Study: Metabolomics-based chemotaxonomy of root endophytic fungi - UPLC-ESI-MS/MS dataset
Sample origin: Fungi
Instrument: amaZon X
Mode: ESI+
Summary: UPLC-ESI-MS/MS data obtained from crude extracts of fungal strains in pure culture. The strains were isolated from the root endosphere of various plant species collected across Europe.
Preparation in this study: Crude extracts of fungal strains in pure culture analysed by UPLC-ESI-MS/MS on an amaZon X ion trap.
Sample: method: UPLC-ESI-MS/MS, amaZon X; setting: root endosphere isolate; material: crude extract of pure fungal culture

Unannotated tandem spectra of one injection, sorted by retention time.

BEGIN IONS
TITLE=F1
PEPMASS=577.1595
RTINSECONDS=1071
182.866 252
237.199 440
239.179 267
245.101 315
246.241 285
247.227 360
263.122 671
265.156 584
293.147 244
310.269 260
313.223 415
319.253 420
324.179 321
348.397 277
394.209 221
405.172 238
412.054 190
435.463 213
437.223 290
439.994 381
501.273 297
502.115 324
502.405 310
509.426 305
514.317 498
521.960 382
529.207 190
530.278 512
533.116 303
540.252 209
547.869 300
554.140 191
557.427 194
560.438 401
560.916 273
575.386 999
END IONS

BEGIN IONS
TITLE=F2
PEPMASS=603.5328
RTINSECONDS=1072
189.178 154
200.022 150
263.137 164
265.262 999
266.189 373
319.100 205
321.263 276
339.280 150
341.140 180
365.279 200
369.305 200
372.113 200
373.309 241
380.428 143
447.209 156
477.022 300
485.773 147
502.416 153
502.849 204
503.268 175
504.991 177
528.185 149
530.431 144
541.073 146
545.476 173
546.467 146
547.241 153
557.379 214
584.925 350
585.373 158
586.576 158
587.740 143
592.535 285
597.593 265
599.846 156
601.223 240
END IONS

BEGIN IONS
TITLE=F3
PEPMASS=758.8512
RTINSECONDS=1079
266.954 228
298.869 307
403.897 285
478.523 223
496.207 230
502.191 354
502.841 486
577.513 194
600.375 236
602.750 263
603.567 203
611.334 190
622.336 204
645.990 204
651.361 222
664.306 999
665.071 395
665.294 396
666.382 523
673.491 256
683.491 373
693.617 268
710.124 191
710.377 563
711.328 607
712.434 194
715.271 297
716.309 342
737.867 282
739.303 365
739.534 410
741.164 726
741.597 300
754.804 207
756.022 204
756.266 210
END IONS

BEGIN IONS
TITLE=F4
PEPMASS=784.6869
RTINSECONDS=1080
253.147 241
464.116 267
502.280 236
504.192 366
520.345 505
522.295 238
529.306 260
539.303 238
554.178 298
574.280 252
597.440 322
598.528 297
599.211 271
600.616 281
602.463 345
603.491 999
674.272 320
679.365 365
690.370 244
691.298 409
721.453 304
721.952 271
728.940 339
732.804 272
734.535 558
737.141 429
745.432 255
752.115 278
758.219 360
758.491 270
762.029 345
763.663 293
765.341 593
766.192 811
767.877 322
774.428 255
END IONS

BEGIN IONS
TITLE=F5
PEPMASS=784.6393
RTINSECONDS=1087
313.273 352
425.335 347
436.464 413
502.308 374
523.303 526
577.350 404
589.460 419
598.397 397
599.379 999
600.774 362
602.471 369
603.726 521
654.180 828
689.366 582
699.428 333
709.741 426
719.739 392
722.493 626
723.359 664
726.459 341
727.334 489
727.678 517
737.846 478
741.587 635
747.173 365
749.398 369
756.579 517
760.135 409
762.429 338
762.774 530
764.408 551
765.464 909
766.447 907
767.589 390
774.335 337
779.697 562
END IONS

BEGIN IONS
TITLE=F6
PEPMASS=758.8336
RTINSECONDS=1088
229.897 337
428.966 333
480.418 431
488.434 290
532.803 310
573.401 337
588.735 289
640.491 404
658.117 293
664.176 459
665.181 739
666.438 405
672.463 293
693.357 293
693.651 314
694.460 394
708.133 288
711.420 285
711.986 411
712.321 340
715.950 473
716.431 379
717.120 639
717.334 364
717.856 489
732.773 331
734.924 368
738.446 999
739.580 340
740.185 314
740.578 302
741.544 334
747.554 324
747.931 310
754.491 285
756.727 829
END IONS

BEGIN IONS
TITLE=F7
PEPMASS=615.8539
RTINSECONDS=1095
201.130 139
259.116 183
281.085 157
315.241 197
335.219 297
337.138 170
339.327 253
360.116 190
379.209 215
390.178 167
407.272 168
411.234 195
415.240 250
417.279 140
431.678 137
432.286 170
470.836 204
523.360 664
524.912 143
531.116 171
534.961 199
544.116 155
553.460 193
554.352 153
570.144 176
573.605 139
579.521 139
582.178 195
584.621 240
584.814 239
597.001 248
597.371 999
598.293 718
599.195 240
605.475 152
614.188 143
END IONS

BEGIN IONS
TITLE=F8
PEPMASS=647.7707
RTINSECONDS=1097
235.080 65
273.115 55
290.943 102
329.145 99
334.053 54
335.078 142
336.113 120
347.208 156
364.102 56
384.162 114
385.230 252
397.679 57
441.210 999
442.233 395
479.244 55
500.272 90
519.928 75
535.294 58
536.293 77
548.688 56
556.680 56
557.337 54
561.532 99
577.493 105
591.361 343
592.275 108
597.544 94
603.276 150
604.729 62
606.547 89
622.930 80
627.582 71
628.600 81
629.252 99
629.465 49
630.323 122
END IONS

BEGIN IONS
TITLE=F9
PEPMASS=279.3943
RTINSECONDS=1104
115.053 44
117.109 116
121.126 160
134.943 89
145.053 53
147.959 74
148.990 128
150.017 115
151.083 110
152.960 109
156.084 66
161.054 54
163.022 76
167.050 89
172.992 160
176.993 74
180.079 999
180.959 54
191.022 57
207.066 52
207.945 85
208.148 67
228.243 118
243.184 67
245.086 84
252.175 104
257.241 102
258.988 50
259.720 49
259.935 82
260.957 85
263.097 197
263.907 51
270.960 60
275.897 87
276.743 206
END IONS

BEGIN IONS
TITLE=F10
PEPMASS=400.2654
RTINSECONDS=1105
134.084 68
136.172 70
147.014 999
148.048 93
164.050 227
219.081 91
254.169 74
300.050 164
300.933 87
310.027 128
320.272 77
321.366 85
325.874 70
327.366 112
336.961 65
337.895 63
339.260 101
354.087 95
358.119 67
365.136 102
375.076 65
377.752 141
379.085 72
381.056 84
383.272 207
396.185 128
396.927 169
397.232 136
398.132 159
END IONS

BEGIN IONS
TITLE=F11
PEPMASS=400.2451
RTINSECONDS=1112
135.053 47
147.068 999
148.061 59
162.980 46
164.049 271
198.991 41
215.140 127
240.084 50
255.118 76
256.202 51
299.985 131
300.137 91
319.180 71
331.209 65
335.140 81
337.028 47
357.067 74
358.772 40
371.820 49
373.399 60
377.256 45
377.712 80
379.186 61
380.099 110
381.120 44
383.266 84
387.991 57
393.274 42
397.685 126
397.852 71
398.256 139
END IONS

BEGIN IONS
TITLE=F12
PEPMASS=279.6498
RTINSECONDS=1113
107.033 80
121.108 82
123.128 81
135.084 75
137.015 62
138.022 64
147.053 144
149.035 150
153.061 67
163.080 132
170.959 125
173.216 69
175.146 157
177.929 139
179.988 999
182.042 212
187.114 108
193.078 130
197.022 64
204.868 88
208.059 209
219.160 105
230.084 76
234.022 97
238.760 93
240.178 72
241.960 66
247.084 63
252.993 70
253.803 91
257.715 167
259.884 127
262.054 277
267.125 71
276.262 82
277.880 235
END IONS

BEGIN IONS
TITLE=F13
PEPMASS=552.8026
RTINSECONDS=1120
361.851 999
453.176 231
455.160 356
470.027 67
478.542 71
490.749 156
491.001 119
491.826 93
492.120 86
492.330 138
492.590 125
492.846 99
493.209 93
493.498 72
494.311 85
494.653 128
495.112 67
495.486 83
496.124 79
496.532 122
498.269 113
498.779 80
499.307 67
501.442 91
510.377 82
511.096 70
511.806 80
519.619 77
522.413 186
522.703 81
523.134 240
523.623 88
523.826 126
530.541 91
533.106 90
545.083 77
END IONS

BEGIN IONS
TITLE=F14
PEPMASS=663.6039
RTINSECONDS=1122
336.114 158
449.327 66
495.204 174
496.235 227
549.215 177
550.712 40
551.238 719
551.551 45
552.288 249
558.866 34
565.693 51
569.801 45
586.055 38
586.633 29
598.967 52
600.541 55
603.553 35
604.535 51
605.055 30
607.268 999
608.258 268
608.484 36
609.386 36
616.544 49
616.841 32
617.216 33
617.513 66
618.533 58
619.075 31
621.528 41
639.194 30
641.707 56
645.758 39
647.341 42
648.165 30
648.866 36
END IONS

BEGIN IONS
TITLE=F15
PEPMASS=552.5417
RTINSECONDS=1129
317.111 156
361.827 999
362.858 277
406.810 111
408.086 110
430.826 98
453.211 360
455.193 330
475.055 103
489.274 128
490.005 173
490.390 101
490.664 232
491.047 138
491.442 248
491.718 211
492.226 85
493.144 331
493.589 171
493.934 163
495.179 94
496.678 163
508.932 108
509.934 99
510.996 110
516.335 98
517.251 87
521.272 131
522.715 100
523.009 117
523.551 256
523.922 205
527.504 194
528.307 223
529.743 87
531.811 88
END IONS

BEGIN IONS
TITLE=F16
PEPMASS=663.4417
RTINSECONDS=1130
336.164 88
354.150 63
495.184 307
496.152 132
497.180 62
539.147 49
549.192 230
551.250 872
552.230 269
553.127 68
556.013 52
563.618 40
565.671 35
569.625 39
569.860 42
584.655 49
607.285 999
608.305 318
609.356 92
616.224 38
616.452 52
617.853 56
620.491 53
621.138 44
622.836 60
632.054 41
634.327 42
639.119 49
641.534 64
642.775 36
644.698 46
645.369 38
645.724 44
647.264 166
648.242 85
652.465 45
END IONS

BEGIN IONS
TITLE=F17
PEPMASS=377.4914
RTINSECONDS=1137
129.067 92
142.036 75
143.069 113
157.109 76
159.115 277
171.075 179
185.101 184
195.114 69
197.013 285
197.188 116
199.082 105
211.108 70
223.127 72
237.164 69
240.920 82
250.046 107
251.137 999
252.074 428
253.169 111
257.021 95
266.928 72
268.949 209
277.225 120
278.888 401
281.147 84
291.134 82
293.195 114
294.182 95
316.043 78
320.851 214
323.085 107
331.998 88
332.795 152
338.133 137
361.206 146
363.803 75
END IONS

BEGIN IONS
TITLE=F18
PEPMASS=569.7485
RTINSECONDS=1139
336.959 46
361.820 999
362.857 133
364.137 41
398.211 43
430.035 38
457.026 63
458.074 40
469.268 66
470.270 42
472.120 175
479.366 39
484.960 32
495.709 40
504.939 33
506.022 41
508.867 37
513.135 104
513.304 55
522.111 35
523.944 76
524.616 39
530.428 51
531.542 38
535.218 31
541.117 75
542.688 64
545.753 54
548.537 32
548.777 40
550.027 44
550.357 32
551.488 34
552.156 44
557.368 54
559.366 39
END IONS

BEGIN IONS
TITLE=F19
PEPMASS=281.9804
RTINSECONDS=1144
100.073 26
106.928 24
121.056 22
123.167 49
139.178 67
149.061 126
150.998 65
152.962 51
156.064 30
161.098 52
162.998 54
164.806 35
166.021 25
176.119 37
177.011 73
180.011 999
181.012 88
181.985 111
182.992 33
191.149 52
198.115 32
207.017 47
212.178 22
230.138 40
231.084 31
239.084 30
247.237 243
247.975 45
252.010 28
260.141 41
262.097 52
262.842 23
263.074 70
263.995 25
265.147 282
266.959 49
END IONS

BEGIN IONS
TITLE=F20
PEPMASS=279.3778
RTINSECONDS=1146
109.129 74
111.105 27
119.957 46
120.119 54
121.136 55
131.116 62
147.928 36
148.121 33
149.004 153
152.803 29
153.062 148
154.114 23
161.021 75
166.918 59
167.068 32
168.990 44
178.116 30
180.014 999
181.064 103
182.029 69
198.991 41
201.063 58
208.025 30
221.044 36
224.115 55
229.147 43
230.084 49
231.022 28
242.930 35
244.959 65
246.022 23
251.803 29
259.272 50
261.211 230
263.093 51
263.277 56
END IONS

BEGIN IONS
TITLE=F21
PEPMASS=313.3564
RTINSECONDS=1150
108.116 155
109.089 999
120.991 149
123.140 242
131.084 151
137.107 191
145.069 395
147.022 251
151.019 265
173.034 209
185.084 248
188.116 223
189.991 195
197.060 369
204.990 130
211.034 447
220.272 366
227.077 569
229.052 553
231.069 537
240.116 339
252.052 185
257.209 373
257.960 262
258.184 307
267.018 722
268.154 659
268.834 201
269.709 373
278.178 249
283.897 136
284.153 129
295.132 712
295.897 248
296.213 295
311.746 260
END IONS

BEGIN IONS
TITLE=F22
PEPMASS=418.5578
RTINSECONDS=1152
117.053 42
119.084 40
121.063 902
122.048 140
127.135 34
146.978 173
149.026 149
152.084 89
161.084 46
163.179 80
182.073 894
182.991 67
199.084 88
229.147 112
237.147 81
274.882 28
312.365 25
313.154 133
321.928 37
349.208 32
365.178 47
370.896 27
372.843 163
373.678 52
374.397 36
377.397 134
383.147 120
386.116 148
399.256 127
400.278 999
401.116 196
402.350 704
411.301 25
412.178 173
415.397 89
415.776 99
END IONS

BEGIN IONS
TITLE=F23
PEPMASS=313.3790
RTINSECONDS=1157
108.147 157
109.148 112
117.053 164
123.053 189
136.082 83
137.155 365
150.116 122
151.146 243
161.147 108
173.029 239
175.053 182
189.052 133
193.990 304
212.241 230
221.053 295
224.993 243
227.089 99
228.178 119
231.178 97
235.084 164
243.240 126
251.146 134
255.909 210
257.147 265
266.334 111
267.108 999
271.084 128
277.059 106
285.775 102
291.740 84
292.833 102
295.202 521
296.152 206
298.116 210
307.116 206
310.771 75
END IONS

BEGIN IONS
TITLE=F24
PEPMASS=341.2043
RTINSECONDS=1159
110.142 14
111.130 71
118.924 24
120.053 123
136.840 146
137.132 14
139.089 110
140.960 86
150.960 89
151.150 69
161.079 347
165.176 36
169.177 33
209.084 60
227.084 96
247.271 26
249.141 195
256.116 18
257.209 35
264.167 11
265.137 311
267.214 367
272.177 34
277.116 128
285.239 469
294.959 160
303.990 41
322.101 999
323.021 54
328.928 102
329.219 59
333.366 92
334.242 13
337.739 37
338.678 179
END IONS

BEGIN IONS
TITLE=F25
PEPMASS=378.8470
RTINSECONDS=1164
269.981 68
293.174 198
362.772 999
END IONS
